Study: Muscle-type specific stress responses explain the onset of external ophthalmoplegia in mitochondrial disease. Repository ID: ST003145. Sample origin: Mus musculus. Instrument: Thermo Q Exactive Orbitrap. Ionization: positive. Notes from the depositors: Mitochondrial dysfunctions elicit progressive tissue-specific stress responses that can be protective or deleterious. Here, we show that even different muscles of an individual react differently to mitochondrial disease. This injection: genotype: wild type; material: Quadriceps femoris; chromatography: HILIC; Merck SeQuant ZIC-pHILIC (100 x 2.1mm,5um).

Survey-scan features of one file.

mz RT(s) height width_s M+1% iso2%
328.200 102 1.1e5 6 - -
320.951 102 1.0e5 6 - -
520.355 102 8.1e4 5 - -
290.189 104 7.4e5 7 47 -
666.368 104 5.2e5 11 44 -
412.305 104 3.9e5 7 51 -
427.264 104 3.2e5 12 - -
391.745 104 2.4e5 9 - -
278.174 104 1.7e5 6 66 -
381.256 104 1.4e5 5 - -
472.436 104 1.3e5 7 - -
289.690 104 1.3e5 5 - -
462.540 104 1.2e5 4 - -
458.420 104 1.1e5 5 - -
491.796 104 1.1e5 6 - -
441.394 104 1.0e5 6 - -
289.524 104 9.5e4 5 - -
347.828 104 8.2e4 5 - -
570.510 104 8.2e4 5 - -
540.426 105 1.8e6 13 34 7
362.987 105 1.2e6 8 - -
363.237 105 1.1e6 8 - -
334.479 105 1.1e6 11 35 -
568.457 105 8.5e5 13 40 -
334.730 105 7.9e5 8 - -
350.207 105 6.1e5 9 37 -
292.192 105 5.9e5 8 35 -
263.684 105 5.4e5 8 - -
292.443 105 4.2e5 6 - -
347.225 105 3.9e5 21 - -
391.494 105 3.7e5 6 48 -
347.427 105 3.3e5 8 - -
324.420 105 3.2e5 7 - -
324.621 105 3.0e5 8 - -
290.591 105 3.0e5 7 - -
682.363 105 2.8e5 7 40 -
332.185 105 2.8e5 12 - -
267.785 105 2.4e5 5 - -
492.324 105 2.2e5 7 - -
347.628 105 2.1e5 6 - -
